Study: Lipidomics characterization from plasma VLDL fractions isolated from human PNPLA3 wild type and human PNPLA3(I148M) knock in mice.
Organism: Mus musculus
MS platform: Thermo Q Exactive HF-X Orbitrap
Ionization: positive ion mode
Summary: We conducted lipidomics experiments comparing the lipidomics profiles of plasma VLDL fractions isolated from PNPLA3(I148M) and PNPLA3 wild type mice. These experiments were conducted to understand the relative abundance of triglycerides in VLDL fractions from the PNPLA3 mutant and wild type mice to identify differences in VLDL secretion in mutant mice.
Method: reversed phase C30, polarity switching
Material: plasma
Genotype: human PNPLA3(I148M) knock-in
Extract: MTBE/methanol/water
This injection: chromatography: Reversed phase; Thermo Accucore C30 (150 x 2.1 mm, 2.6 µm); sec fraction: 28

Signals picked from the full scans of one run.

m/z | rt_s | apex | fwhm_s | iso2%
804.5551 | 635 | 1.0e7 | 13 | 17
854.5708 | 635 | 5.6e6 | 9 | 16
201.1348 | 642 | 1.5e6 | 490 | -
393.3391 | 643 | 1.5e6 | 4 | -
754.5391 | 647 | 1.2e6 | 10 | 15
608.4658 | 656 | 2.1e6 | 11 | 8
830.5707 | 657 | 1.8e7 | 11 | 16
780.5549 | 657 | 1.0e7 | 11 | 13
730.5391 | 662 | 4.3e6 | 11 | 13
756.5549 | 671 | 4.0e7 | 18 | 13
689.5601 | 671 | 5.3e6 | 10 | 10
494.5663 | 674 | 2.2e6 | 8 | -
804.5550 | 675 | 4.1e6 | 10 | -
792.5549 | 676 | 3.8e6 | 9 | 14
806.5704 | 678 | 4.4e7 | 11 | 14
818.5703 | 685 | 1.3e6 | 13 | 16
876.5610 | 687 | 6.6e6 | 8 | 16
599.5041 | 687 | 2.6e6 | 8 | 10
859.5344 | 687 | 1.5e6 | 7 | 18
780.5550 | 689 | 1.6e7 | 11 | -
239.1116 | 690 | 2.5e6 | 263 | -
723.6019 | 692 | 8.5e6 | 36 | -
782.5704 | 693 | 5.7e7 | 10 | 13
902.5766 | 694 | 4.4e6 | 8 | 17
745.6576 | 694 | 1.5e6 | 16 | -
625.5198 | 694 | 1.2e6 | 8 | 11
852.5608 | 697 | 2.3e6 | 6 | 14
768.5548 | 699 | 3.0e6 | 10 | 14
832.5859 | 704 | 2.2e6 | 12 | -
878.5762 | 704 | 1.2e6 | 8 | 16
794.5701 | 710 | 1.7e6 | 13 | 15
225.1711 | 711 | 3.6e6 | 321 | -
211.1555 | 713 | 1.3e6 | 332 | -
744.5547 | 714 | 9.6e6 | 11 | 13
322.2952 | 714 | 1.4e6 | 429 | -
756.5546 | 715 | 1.9e7 | 11 | 12
366.3216 | 715 | 1.4e6 | 356 | -
685.6248 | 720 | 2.8e7 | 30 | 21
707.6067 | 721 | 2.1e7 | 9 | 12
729.6623 | 721 | 3.4e6 | 6 | -
773.6886 | 722 | 7.1e6 | 8 | 16
702.6520 | 722 | 4.1e6 | 11 | -
667.6137 | 722 | 1.9e6 | 10 | 16
745.6958 | 722 | 1.4e6 | 6 | -
770.5705 | 723 | 4.8e6 | 13 | -
725.5578 | 724 | 2.6e6 | 6 | -
703.5754 | 726 | 8.7e7 | 10 | 11
817.5589 | 726 | 3.1e6 | 10 | -
829.0538 | 726 | 1.3e6 | 11 | -
806.5704 | 727 | 8.8e8 | 12 | 15
201.6377 | 727 | 7.7e6 | 12 | -
201.6438 | 727 | 6.9e6 | 13 | -
201.8884 | 727 | 4.0e6 | 11 | -
845.5299 | 727 | 1.4e6 | 6 | -
422.7617 | 727 | 1.3e6 | 13 | -
828.5519 | 728 | 2.0e7 | 17 | -
201.8946 | 728 | 3.4e6 | 12 | -
826.0460 | 728 | 1.5e6 | 8 | -
818.0603 | 729 | 2.7e6 | 10 | -
844.5268 | 729 | 1.5e6 | 14 | -
376.3953 | 734 | 6.2e6 | 5 | -
830.5585 | 734 | 3.4e6 | 16 | -
755.5562 | 734 | 1.6e6 | 9 | -
776.5807 | 734 | 1.5e6 | 8 | -
832.5856 | 735 | 1.7e8 | 10 | 17
665.6560 | 735 | 7.7e6 | 27 | 15
854.5675 | 735 | 6.3e6 | 8 | 16
773.6884 | 735 | 4.5e6 | 16 | -
706.5381 | 735 | 2.5e6 | 11 | -
208.1415 | 735 | 1.5e6 | 11 | -
738.6476 | 737 | 1.2e8 | 9 | 11
760.6299 | 737 | 3.2e6 | 7 | -
737.6413 | 739 | 6.2e6 | 8 | -
792.5906 | 739 | 3.2e6 | 10 | 13
708.6101 | 740 | 5.3e6 | 12 | 7
890.5767 | 740 | 2.3e6 | 8 | 17
805.6239 | 740 | 1.5e6 | 7 | -
267.1063 | 740 | 8.0e6 | 11 | -
253.0907 | 740 | 7.5e6 | 11 | 6
239.1115 | 740 | 7.1e6 | 11 | -
217.1296 | 740 | 4.1e6 | 19 | -
225.0958 | 740 | 3.8e6 | 11 | -
764.5453 | 740 | 3.7e6 | 5 | -
225.1710 | 740 | 3.1e6 | 13 | -
211.1554 | 740 | 1.4e6 | 13 | -
271.1515 | 740 | 1.3e6 | 12 | -
201.1347 | 740 | 1.3e6 | 12 | -
759.5884 | 741 | 3.5e7 | 7 | 11
570.5476 | 741 | 2.8e7 | 7 | 9
742.5615 | 741 | 7.7e6 | 7 | -
729.6619 | 741 | 2.1e6 | 13 | 18
569.5415 | 741 | 1.7e6 | 8 | -
830.6257 | 741 | 1.3e6 | 6 | -
707.6066 | 742 | 9.7e6 | 12 | -
203.1139 | 742 | 2.0e6 | 22 | -
703.6273 | 742 | 1.6e6 | 15 | -
732.5546 | 743 | 2.9e7 | 10 | 11
369.3515 | 743 | 1.2e7 | 11 | 5
723.6027 | 743 | 6.2e6 | 11 | 13
729.5914 | 744 | 7.4e6 | 9 | 14
228.1959 | 744 | 1.6e6 | 19 | -
745.6569 | 744 | 1.4e6 | 10 | -
394.3479 | 744 | 1.3e6 | 18 | -
789.6838 | 745 | 2.0e6 | 14 | -
764.5231 | 746 | 4.0e7 | 7 | 14
858.6014 | 748 | 2.7e6 | 7 | 24
782.5706 | 752 | 8.9e8 | 10 | 14
804.5520 | 752 | 2.1e7 | 13 | -
793.5609 | 752 | 2.9e6 | 10 | -
410.7619 | 752 | 1.4e6 | 13 | -
782.1720 | 752 | 1.4e6 | 6 | -
820.5245 | 752 | 1.2e6 | 11 | -
782.5031 | 754 | 3.8e6 | 9 | -
790.5380 | 754 | 6.1e6 | 7 | 18
700.5735 | 754 | 1.3e6 | 6 | -
202.1419 | 756 | 1.9e6 | 8 | -
808.5856 | 758 | 1.8e8 | 10 | 14
830.5675 | 758 | 6.0e6 | 8 | -
820.5858 | 761 | 4.6e6 | 9 | 17
758.5705 | 765 | 1.4e9 | 11 | 12
758.9510 | 765 | 1.9e6 | 10 | -
769.5610 | 766 | 3.2e6 | 14 | -
777.5417 | 766 | 2.0e6 | 9 | -
1148.3411 | 766 | 1.6e6 | 8 | -
796.5256 | 766 | 1.5e6 | 15 | -
758.4887 | 767 | 6.5e6 | 13 | -
770.5626 | 767 | 2.2e6 | 9 | -
705.5896 | 767 | 1.6e6 | 9 | -
759.6051 | 768 | 4.4e6 | 9 | -
758.4190 | 768 | 1.5e6 | 13 | -
928.5925 | 768 | 1.4e6 | 9 | -
780.5519 | 769 | 1.9e7 | 19 | -
740.5233 | 772 | 7.7e6 | 8 | 15
834.6015 | 772 | 5.4e6 | 10 | 18
784.5856 | 773 | 2.1e8 | 12 | 13
522.5976 | 773 | 5.5e6 | 6 | 10
783.0695 | 773 | 1.2e6 | 8 | -
790.5757 | 775 | 6.0e6 | 11 | 20
664.4576 | 776 | 4.9e6 | 18 | -
680.4809 | 778 | 8.4e6 | 17 | -
766.5388 | 778 | 6.9e6 | 8 | 14
665.4609 | 778 | 1.4e6 | 13 | -
723.5147 | 779 | 2.0e6 | 17 | 16
751.5188 | 780 | 7.3e6 | 13 | -
773.6888 | 780 | 1.6e6 | 16 | -
789.6835 | 780 | 1.6e6 | 16 | -
685.4364 | 781 | 3.5e6 | 10 | 15
745.6573 | 781 | 1.3e6 | 12 | -
820.5859 | 782 | 1.2e7 | 9 | 16
663.4543 | 782 | 1.0e7 | 18 | -
723.6021 | 782 | 8.1e6 | 8 | 14
707.6067 | 782 | 4.9e6 | 9 | 13
267.1063 | 782 | 2.5e6 | 13 | -
747.5236 | 782 | 1.9e6 | 10 | 23
707.4918 | 782 | 1.5e6 | 10 | -
665.6562 | 782 | 1.5e6 | 70 | -
225.1711 | 783 | 2.7e6 | 13 | -
832.5860 | 783 | 2.6e6 | 12 | -
239.1115 | 783 | 2.4e6 | 13 | -
253.0907 | 783 | 2.2e6 | 13 | -
720.5548 | 785 | 1.4e6 | 10 | -
716.5230 | 786 | 4.6e6 | 8 | 13
775.5958 | 787 | 7.0e6 | 13 | 11
796.5854 | 788 | 6.0e6 | 10 | 15
753.6143 | 789 | 3.2e8 | 10 | 11
752.6085 | 790 | 2.1e7 | 11 | -
909.5472 | 790 | 3.6e6 | 10 | 18
975.6284 | 790 | 2.5e6 | 9 | 16
904.5920 | 791 | 7.9e7 | 7 | 17
627.5352 | 791 | 2.7e7 | 7 | 12
887.5655 | 791 | 1.8e7 | 7 | 15
753.5335 | 791 | 2.7e6 | 11 | -
742.5396 | 792 | 2.3e6 | 8 | 14
784.5860 | 794 | 1.6e8 | 10 | 13
792.5907 | 794 | 1.2e7 | 12 | 15
746.5708 | 794 | 6.2e6 | 12 | 13
808.5857 | 795 | 2.1e7 | 12 | -
818.6066 | 795 | 7.4e6 | 11 | 14
748.5291 | 797 | 1.5e7 | 8 | 12
810.6008 | 799 | 2.0e7 | 15 | 14
766.5756 | 800 | 1.4e7 | 11 | 14
267.1064 | 800 | 2.9e6 | 47 | -
774.5446 | 800 | 2.5e6 | 9 | -
880.5922 | 801 | 3.9e6 | 8 | 17
603.5351 | 801 | 1.8e6 | 8 | 11
745.6575 | 803 | 1.6e6 | 13 | 11
822.6014 | 806 | 1.5e6 | 14 | 19
796.5861 | 807 | 1.8e7 | 10 | 14
707.6071 | 807 | 5.4e6 | 35 | 13
807.6380 | 807 | 1.4e6 | 9 | 12
711.5673 | 809 | 6.5e6 | 7 | 11
225.1711 | 810 | 3.9e6 | 36 | -
211.1555 | 811 | 1.4e6 | 36 | -
201.1347 | 811 | 1.2e6 | 39 | -
750.5447 | 815 | 5.9e6 | 8 | 12
327.2506 | 815 | 1.2e6 | 34 | -
703.6313 | 816 | 3.3e6 | 35 | -
271.1516 | 816 | 1.5e6 | 36 | -
343.1728 | 816 | 1.2e6 | 34 | -
225.0959 | 816 | 1.4e6 | 41 | -
